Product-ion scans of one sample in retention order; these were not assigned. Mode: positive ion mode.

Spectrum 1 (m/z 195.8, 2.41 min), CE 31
70.2 = 1.3
89.2 = 1.1
133.2 = 1.8
149.1 = 1.1
151.1 = 2.5
154.2 = 2.3
163.9 = 100.0
167.1 = 1.9
177.1 = 4.0
178.1 = 3.6
179.1 = 1.5
181.9 = 1.4

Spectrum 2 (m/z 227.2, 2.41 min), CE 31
100.2 = 6.3
117.2 = 1.9
209.2 = 100.0
210.2 = 3.6

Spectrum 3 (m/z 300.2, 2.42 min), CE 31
283.1 = 100.0

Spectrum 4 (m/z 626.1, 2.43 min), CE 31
249.2 = 3.1
266.2 = 2.0
267.2 = 4.7
284.1 = 2.2
306.1 = 6.0
325.2 = 3.3
363.2 = 7.2
462.2 = 4.1
463.3 = 1.9
480.3 = 66.7
481.3 = 12.9
482.2 = 2.0
542.1 = 3.8
557.2 = 5.2
558.4 = 2.3
575.2 = 100.0
576.2 = 29.5
577.2 = 3.3
602.8 = 2.3
608.2 = 4.5
609.4 = 1.9
617.0 = 23.2

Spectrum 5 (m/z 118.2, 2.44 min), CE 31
72.1 = 100.0

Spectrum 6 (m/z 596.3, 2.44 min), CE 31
341.4 = 1.9
403.9 = 5.5
430.7 = 1.7
438.3 = 3.6
443.5 = 3.0
452.4 = 15.1
453.4 = 2.1
460.6 = 100.0
462.0 = 2.1
479.0 = 3.4
487.9 = 40.8
488.9 = 3.1
493.0 = 13.0
501.8 = 60.6
502.4 = 35.0
525.8 = 21.0
526.4 = 3.9
527.3 = 3.5
542.4 = 1.9
575.2 = 1.7
583.1 = 5.0
586.2 = 1.7

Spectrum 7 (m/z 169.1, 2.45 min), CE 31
95.2 = 1.5
99.2 = 1.0
107.1 = 9.2
109.1 = 6.6
111.2 = 1.2
122.5 = 2.2
123.2 = 15.3
124.1 = 2.9
125.0 = 3.0
126.2 = 1.7
127.2 = 1.0
133.2 = 1.3
137.0 = 29.3
140.1 = 3.0
141.2 = 34.5
150.2 = 10.7
151.1 = 100.0
152.1 = 4.9
155.0 = 1.3

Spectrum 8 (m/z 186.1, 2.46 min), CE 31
85.2 = 5.9
110.1 = 62.1
111.2 = 8.3
123.2 = 20.1
125.2 = 5.8
126.2 = 12.8
127.2 = 5.3
138.0 = 7.4
139.1 = 17.0
140.2 = 24.5
141.1 = 7.2
143.1 = 12.8
149.2 = 9.3
151.2 = 14.2
153.0 = 6.1
154.0 = 7.6
157.1 = 28.6
158.2 = 7.7
167.1 = 100.0
168.2 = 49.6
169.0 = 89.2
170.0 = 25.6

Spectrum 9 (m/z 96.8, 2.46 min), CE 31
55.1 = 28.2
67.2 = 14.7
69.2 = 100.0
79.2 = 94.0
80.1 = 1.4
97.0 = 7.5

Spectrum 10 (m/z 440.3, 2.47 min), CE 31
135.1 = 3.2
152.2 = 31.9
153.2 = 4.4
166.2 = 1.5
176.0 = 2.3
194.1 = 2.8
206.1 = 1.5
223.1 = 100.0
224.1 = 11.1
225.1 = 2.2
267.1 = 3.1
320.4 = 1.1
355.3 = 1.1
378.9 = 1.3
381.2 = 1.9
393.8 = 3.0
395.1 = 1.2
396.2 = 2.1
421.2 = 2.3
422.2 = 2.6
423.1 = 1.3
428.2 = 2.0

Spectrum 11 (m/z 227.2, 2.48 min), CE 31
100.1 = 4.8
117.2 = 1.4
209.2 = 100.0
210.2 = 1.4

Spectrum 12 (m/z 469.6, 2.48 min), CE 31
161.2 = 4.2
189.1 = 11.8
286.2 = 2.4
304.2 = 3.3
317.2 = 3.6
344.8 = 2.2
398.5 = 2.6
402.4 = 6.9
407.1 = 2.3
408.0 = 3.0
409.0 = 1.9
416.2 = 4.8
426.1 = 1.6
428.3 = 1.8
442.7 = 4.8
443.3 = 2.0
444.1 = 2.0
446.4 = 5.0
447.3 = 1.5
448.9 = 100.0
451.5 = 2.5
457.6 = 30.8

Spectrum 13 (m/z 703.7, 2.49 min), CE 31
317.3 = 11.7
428.3 = 13.4
446.3 = 17.0
543.0 = 29.5
552.0 = 100.0
554.3 = 8.0
557.3 = 13.5
572.2 = 14.6
575.2 = 23.9
600.6 = 9.9
609.6 = 41.5
629.1 = 46.4
638.1 = 61.3
646.9 = 28.1
647.6 = 20.8
672.7 = 15.2
681.5 = 25.7
685.6 = 44.4
686.6 = 19.1
688.4 = 13.9
694.5 = 76.1
695.2 = 43.6

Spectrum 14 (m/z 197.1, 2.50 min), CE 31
70.1 = 2.1
124.2 = 1.9
141.3 = 1.1
150.2 = 1.3
151.1 = 7.7
164.0 = 4.7
165.0 = 2.1
169.2 = 8.3
178.2 = 9.1
179.1 = 100.0
180.2 = 1.9

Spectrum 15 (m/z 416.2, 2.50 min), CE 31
340.2 = 1.7
343.1 = 3.9
353.2 = 1.1
399.0 = 100.0

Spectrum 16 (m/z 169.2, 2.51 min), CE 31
151.1 = 100.0
152.2 = 3.2

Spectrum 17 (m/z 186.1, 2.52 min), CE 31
95.1 = 3.4
104.2 = 3.1
110.1 = 47.8
111.1 = 13.0
112.2 = 3.3
114.2 = 1.9
120.0 = 4.4
123.2 = 11.7
125.1 = 2.2
126.1 = 11.7
139.2 = 6.8
140.1 = 10.4
143.0 = 5.3
151.0 = 10.2
154.2 = 4.4
156.3 = 2.3
157.1 = 6.1
158.2 = 8.3
167.1 = 31.0
168.1 = 36.5
169.1 = 100.0
170.1 = 27.1

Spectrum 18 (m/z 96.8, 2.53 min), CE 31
55.3 = 16.9
69.3 = 76.1
79.3 = 100.0
97.0 = 11.0

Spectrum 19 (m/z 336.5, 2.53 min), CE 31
162.2 = 4.2
194.3 = 7.5
195.2 = 6.4
265.3 = 6.8
275.7 = 4.5
278.1 = 23.4
290.1 = 10.9
291.1 = 11.6
292.2 = 4.1
293.1 = 13.8
294.6 = 15.1
295.2 = 100.0
303.1 = 35.6
304.2 = 7.3
305.2 = 6.9
307.2 = 8.5
308.1 = 12.7
309.2 = 17.3
316.3 = 5.5
317.1 = 8.8
318.2 = 15.9
319.1 = 15.2

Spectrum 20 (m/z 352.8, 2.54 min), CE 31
123.1 = 9.0
162.1 = 20.7
185.2 = 8.0
202.1 = 16.9
204.1 = 5.1
213.9 = 57.3
215.0 = 26.6
216.1 = 37.2
217.1 = 12.4
232.0 = 9.2
233.1 = 5.3
234.0 = 9.1
293.2 = 5.8
294.2 = 54.3
308.2 = 12.9
311.1 = 100.0
312.1 = 5.7
325.0 = 9.6
329.9 = 4.8
333.1 = 9.4
334.1 = 7.9
335.2 = 17.3

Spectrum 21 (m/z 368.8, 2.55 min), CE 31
185.1 = 100.0
281.1 = 32.0
295.0 = 14.7
310.3 = 6.8
312.2 = 6.7
322.5 = 13.8
323.3 = 8.4
324.3 = 9.0
336.5 = 7.1
337.4 = 8.7
338.1 = 42.5
339.2 = 49.0
340.4 = 10.7
341.2 = 11.8
350.2 = 17.3
351.2 = 29.8
352.2 = 14.3
354.0 = 11.0
359.2 = 10.7
360.2 = 23.0
361.3 = 42.3
362.4 = 12.8

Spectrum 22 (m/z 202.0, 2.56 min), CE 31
102.2 = 4.3
109.1 = 2.3
110.9 = 6.0
126.0 = 2.6
127.1 = 4.4
129.1 = 14.3
142.2 = 10.1
143.2 = 14.5
145.1 = 5.1
155.2 = 9.9
156.1 = 12.5
157.1 = 6.9
159.1 = 100.0
160.1 = 15.7
166.1 = 3.3
168.8 = 3.0
173.1 = 7.9
174.2 = 6.2
175.3 = 2.7
183.1 = 25.5
184.1 = 42.4
185.1 = 20.5

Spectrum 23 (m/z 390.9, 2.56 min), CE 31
149.0 = 1.3
207.1 = 100.0
303.2 = 5.2
347.1 = 1.8
348.2 = 1.6
372.2 = 1.1

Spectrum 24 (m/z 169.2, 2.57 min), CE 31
139.1 = 1.2
150.2 = 23.3
151.1 = 100.0
152.2 = 2.5

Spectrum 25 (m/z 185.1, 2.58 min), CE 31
109.2 = 7.8
110.1 = 100.0
111.2 = 1.1
139.1 = 1.3
156.9 = 2.8
166.1 = 2.6
167.1 = 30.4

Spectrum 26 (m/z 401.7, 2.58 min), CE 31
283.2 = 11.4
314.2 = 8.3
316.3 = 10.8
327.2 = 11.2
328.1 = 10.6
341.2 = 9.6
355.4 = 18.0
356.2 = 42.9
357.2 = 38.6
358.1 = 21.3
359.0 = 14.1
360.1 = 37.9
371.2 = 10.5
372.2 = 8.9
373.2 = 22.5
379.9 = 11.8
383.1 = 14.3
384.1 = 52.8
385.1 = 100.0
391.1 = 10.3
392.5 = 15.4
401.9 = 13.3

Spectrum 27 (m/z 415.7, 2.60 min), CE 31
294.9 = 7.6
327.0 = 16.1
340.1 = 13.4
343.1 = 12.7
351.8 = 10.5
354.9 = 17.5
356.1 = 66.2
357.1 = 13.7
370.0 = 8.8
371.1 = 11.7
372.2 = 13.1
383.2 = 9.0
384.2 = 8.6
385.0 = 10.4
385.9 = 12.8
395.9 = 9.4
397.0 = 58.1
398.1 = 100.0
399.2 = 99.6
404.1 = 8.4
405.6 = 10.7
406.6 = 15.2

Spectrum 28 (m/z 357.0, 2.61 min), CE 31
340.1 = 100.0
347.7 = 1.4

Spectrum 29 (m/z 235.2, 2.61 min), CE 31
86.1 = 100.0
87.2 = 3.5
168.0 = 1.8
180.2 = 1.4
217.1 = 1.2

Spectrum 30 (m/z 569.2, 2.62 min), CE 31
194.2 = 2.1
223.1 = 100.0
224.2 = 13.7
396.5 = 1.9
405.4 = 2.3
447.4 = 6.3
455.0 = 1.8
505.1 = 1.9
511.0 = 16.0
512.1 = 9.1
513.3 = 2.6
516.6 = 6.6
517.4 = 7.1
519.8 = 2.0
535.8 = 14.1
539.4 = 2.9
546.3 = 4.7
547.7 = 6.3
548.7 = 2.5
556.3 = 2.2
557.1 = 13.4
558.3 = 2.4

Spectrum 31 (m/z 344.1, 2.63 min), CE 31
327.2 = 100.0

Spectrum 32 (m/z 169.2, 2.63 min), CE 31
141.2 = 1.9
150.2 = 28.3
151.1 = 100.0
152.2 = 4.0

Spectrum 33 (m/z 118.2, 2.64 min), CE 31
72.1 = 100.0
100.1 = 1.4

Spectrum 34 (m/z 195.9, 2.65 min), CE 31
89.2 = 1.8
133.1 = 2.3
137.2 = 1.3
138.1 = 1.5
149.1 = 1.6
151.0 = 2.4
153.1 = 2.6
154.1 = 2.4
163.9 = 100.0
167.1 = 1.8
168.1 = 1.1
177.1 = 5.2
178.1 = 5.2
179.1 = 1.7
181.7 = 1.4

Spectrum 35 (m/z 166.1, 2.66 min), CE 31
105.2 = 3.5
109.2 = 2.5
110.3 = 3.0
118.1 = 2.7
119.0 = 5.3
120.1 = 100.0
121.1 = 9.0
123.1 = 23.7
124.2 = 6.0
125.1 = 1.9
132.0 = 4.4
133.1 = 41.9
134.0 = 16.3
135.0 = 11.8
136.0 = 3.8
137.1 = 38.3
138.1 = 86.9
139.1 = 11.6
147.1 = 9.9
148.2 = 19.9
149.1 = 97.4
151.0 = 2.6

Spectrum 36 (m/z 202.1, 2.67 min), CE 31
154.1 = 5.0
155.1 = 26.8
156.0 = 100.0
157.1 = 4.2
184.1 = 3.8
185.0 = 8.8

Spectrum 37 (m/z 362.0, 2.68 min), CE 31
344.1 = 100.0

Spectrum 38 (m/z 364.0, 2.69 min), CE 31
345.1 = 50.9
346.1 = 100.0

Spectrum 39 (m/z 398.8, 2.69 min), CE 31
156.1 = 15.5
180.2 = 15.1
191.2 = 13.2
200.1 = 37.4
246.0 = 20.9
263.9 = 11.5
299.2 = 11.5
307.2 = 20.4
308.3 = 41.1
325.1 = 12.5
334.1 = 12.2
338.1 = 11.3
339.3 = 10.6
352.2 = 100.0
353.4 = 33.3
354.3 = 38.6
355.3 = 15.1
369.0 = 18.9
372.0 = 13.2
379.4 = 9.6
380.2 = 52.4
381.1 = 12.3

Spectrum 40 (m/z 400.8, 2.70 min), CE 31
154.1 = 9.5
156.0 = 10.6
183.0 = 1.1
200.0 = 96.5
202.0 = 100.0
382.2 = 1.3
383.2 = 1.6

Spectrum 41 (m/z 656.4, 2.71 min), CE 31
245.0 = 4.1
416.2 = 2.3
528.2 = 2.4
545.2 = 2.1
546.2 = 2.4
563.2 = 3.9
569.3 = 2.5
590.9 = 2.5
591.7 = 2.3
595.5 = 20.1
618.9 = 2.3
623.2 = 4.8
623.9 = 3.3
627.7 = 3.3
630.3 = 3.6
632.6 = 2.0
636.6 = 6.0
639.2 = 2.3
643.2 = 9.5
644.1 = 4.6
644.9 = 100.0
647.5 = 6.7

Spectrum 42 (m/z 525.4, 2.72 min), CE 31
156.2 = 4.2
181.2 = 4.7
217.1 = 13.2
245.1 = 25.0
319.2 = 9.2
337.6 = 4.3
359.2 = 4.2
416.2 = 5.5
427.3 = 9.9
473.1 = 4.7
476.7 = 14.7
483.9 = 100.0
484.9 = 4.7
495.6 = 3.7
498.8 = 4.6
500.1 = 5.5
504.5 = 6.2
511.0 = 13.4
511.6 = 73.1
514.2 = 8.0
514.8 = 34.7
515.8 = 24.2

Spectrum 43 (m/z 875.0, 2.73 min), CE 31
563.1 = 15.2
663.9 = 42.6
664.6 = 32.7
673.3 = 14.3
674.2 = 15.0
720.5 = 17.3
755.3 = 17.9
793.3 = 50.9
794.0 = 27.4
817.1 = 18.5
823.1 = 100.0
824.0 = 25.1
825.8 = 16.0
829.3 = 22.9
830.5 = 35.4
831.3 = 13.2
836.3 = 36.5
837.1 = 21.2
853.2 = 37.1
856.9 = 15.8
862.9 = 58.0
863.6 = 28.2

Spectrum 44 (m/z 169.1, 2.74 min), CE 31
123.2 = 1.0
141.1 = 1.7
150.1 = 31.1
151.1 = 100.0
152.1 = 7.6

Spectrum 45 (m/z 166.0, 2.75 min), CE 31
105.2 = 2.1
109.2 = 1.8
110.1 = 2.1
118.4 = 1.8
119.4 = 8.7
120.1 = 76.9
121.1 = 7.0
122.2 = 3.0
123.1 = 17.8
124.1 = 3.9
132.1 = 8.0
133.0 = 50.7
134.0 = 12.7
135.0 = 14.4
136.1 = 4.5
137.1 = 17.3
138.2 = 67.3
139.1 = 4.5
147.1 = 9.0
148.3 = 26.1
149.1 = 100.0
151.0 = 2.3

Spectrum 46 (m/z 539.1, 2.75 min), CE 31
377.2 = 100.0

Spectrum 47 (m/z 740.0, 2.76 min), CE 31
235.2 = 15.0
263.1 = 15.9
430.9 = 4.1
449.3 = 5.2
569.2 = 7.9
578.1 = 6.2
644.9 = 100.0
663.9 = 9.6
664.9 = 8.6
669.5 = 8.0
670.1 = 14.7
674.1 = 31.6
674.7 = 43.9
676.3 = 4.3
681.7 = 40.8
687.5 = 18.4
692.3 = 6.3
699.2 = 16.3
701.6 = 6.6
726.5 = 3.9
728.7 = 3.6
731.0 = 3.8

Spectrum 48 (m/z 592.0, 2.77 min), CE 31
235.2 = 23.3
263.2 = 19.4
370.1 = 5.0
382.1 = 5.4
399.9 = 4.8
426.1 = 10.5
429.9 = 8.4
434.7 = 6.6
448.6 = 15.0
449.4 = 9.0
472.0 = 5.5
483.9 = 100.0
503.7 = 13.1
511.4 = 15.1
512.0 = 11.9
512.7 = 10.6
515.9 = 6.7
536.2 = 5.0
566.9 = 9.3
569.4 = 9.0
578.2 = 8.3
581.8 = 4.8

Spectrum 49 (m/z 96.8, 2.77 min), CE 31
55.1 = 51.9
57.2 = 3.0
67.2 = 3.1
68.1 = 3.4
69.2 = 100.0
79.0 = 99.4
80.9 = 1.1

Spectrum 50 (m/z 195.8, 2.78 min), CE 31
89.2 = 1.8
133.2 = 1.9
135.2 = 4.4
136.1 = 1.9
137.1 = 1.1
149.0 = 1.1
150.1 = 1.0
151.0 = 3.3
153.1 = 2.2
154.2 = 2.3
163.9 = 100.0
167.1 = 2.3
168.2 = 1.4
177.1 = 7.9
178.1 = 5.0
179.1 = 1.3
181.7 = 1.8

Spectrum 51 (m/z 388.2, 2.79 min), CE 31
371.2 = 100.0

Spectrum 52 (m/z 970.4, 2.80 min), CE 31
897.0 = 36.4
916.6 = 18.9
920.7 = 19.2
922.7 = 31.7
924.9 = 21.9
926.1 = 64.1
927.1 = 25.0
929.6 = 91.2
936.8 = 33.5
937.7 = 23.3
940.2 = 76.5
941.0 = 24.6
943.5 = 65.7
944.2 = 100.0
945.1 = 24.1
947.3 = 48.0
948.1 = 22.7
955.8 = 27.8
957.1 = 30.6
957.8 = 43.4
959.1 = 37.2
960.0 = 25.6

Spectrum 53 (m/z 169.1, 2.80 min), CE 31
123.1 = 1.4
137.0 = 1.4
141.2 = 2.1
150.1 = 29.9
151.1 = 100.0

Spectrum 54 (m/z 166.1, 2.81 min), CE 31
95.2 = 1.1
105.1 = 2.0
109.1 = 1.1
110.1 = 1.8
119.0 = 4.8
120.1 = 57.6
121.0 = 4.0
122.1 = 1.9
123.2 = 11.5
124.2 = 3.2
132.2 = 1.9
133.0 = 9.7
134.0 = 11.7
135.1 = 7.9
136.0 = 2.4
137.1 = 5.6
138.1 = 48.7
139.1 = 2.8
147.1 = 5.4
148.3 = 18.6
149.0 = 100.0
151.0 = 1.1

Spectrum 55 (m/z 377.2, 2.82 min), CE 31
243.1 = 100.0
244.1 = 11.8
359.1 = 13.3
360.2 = 2.8

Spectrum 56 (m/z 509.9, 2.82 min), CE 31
177.1 = 25.4
178.2 = 2.6
205.0 = 24.6
206.1 = 2.6
324.8 = 1.5
331.2 = 1.8
332.3 = 2.1
333.1 = 13.9
334.3 = 2.4
350.2 = 4.5
431.6 = 1.4
449.3 = 6.9
452.2 = 2.1
454.5 = 100.0
458.8 = 79.2
460.1 = 1.6
488.9 = 1.6
493.3 = 7.7
495.8 = 3.3
497.2 = 3.1
501.0 = 8.3
501.7 = 3.0

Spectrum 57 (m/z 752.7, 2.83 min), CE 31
377.3 = 40.8
652.4 = 31.1
661.4 = 33.7
680.1 = 42.4
682.9 = 27.8
694.4 = 42.9
697.0 = 36.3
707.2 = 62.1
709.1 = 39.7
710.2 = 33.1
711.2 = 28.9
712.9 = 35.9
719.5 = 35.7
722.2 = 44.0
731.0 = 43.5
731.7 = 67.0
733.5 = 30.6
736.5 = 31.4
740.9 = 81.5
742.3 = 100.0
743.1 = 57.3
744.7 = 53.4

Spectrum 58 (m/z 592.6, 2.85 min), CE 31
217.1 = 8.7
245.0 = 19.5
341.2 = 2.8
359.3 = 5.2
416.2 = 6.4
484.0 = 8.2
527.0 = 12.2
528.0 = 6.0
531.4 = 23.8
535.7 = 4.8
546.1 = 5.8
547.1 = 5.0
553.7 = 4.9
558.9 = 19.8
559.5 = 100.0
563.4 = 8.8
572.7 = 2.9
573.8 = 3.1
574.8 = 4.8
578.9 = 16.3
579.5 = 29.5
583.5 = 49.2

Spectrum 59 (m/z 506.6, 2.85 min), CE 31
177.1 = 25.3
178.1 = 3.1
205.0 = 29.9
206.0 = 3.1
333.1 = 16.2
334.2 = 2.7
350.2 = 2.1
446.5 = 6.8
449.3 = 5.7
450.4 = 4.2
451.0 = 97.0
452.2 = 1.8
455.3 = 100.0
456.4 = 2.8
463.2 = 3.0
469.0 = 1.5
488.0 = 6.3
489.0 = 2.8
492.0 = 3.0
494.7 = 1.7
495.5 = 3.1
497.7 = 10.7

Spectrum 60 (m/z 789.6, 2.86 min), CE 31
416.2 = 16.3
535.7 = 38.6
545.3 = 16.4
546.1 = 18.6
563.2 = 28.0
592.6 = 19.5
669.9 = 17.0
673.3 = 14.0
674.3 = 25.8
691.4 = 33.8
702.3 = 43.0
708.1 = 84.2
725.1 = 25.8
737.8 = 18.4
743.8 = 59.4
745.0 = 28.8
745.6 = 17.0
751.1 = 45.1
754.6 = 15.0
772.0 = 23.5
777.6 = 100.0
778.2 = 53.9

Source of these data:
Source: Rattus norvegicus
MS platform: Thermo Q Exactive Orbitrap
Sample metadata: material: brain tissue; method: positive mode, reversed phase C18-PFP; chromatography: Reversed phase; ACE Excel 2 C18-PFP (100 x 2.1mm, 2um)
Dataset: Cocaine administration and withdrawal
Accession: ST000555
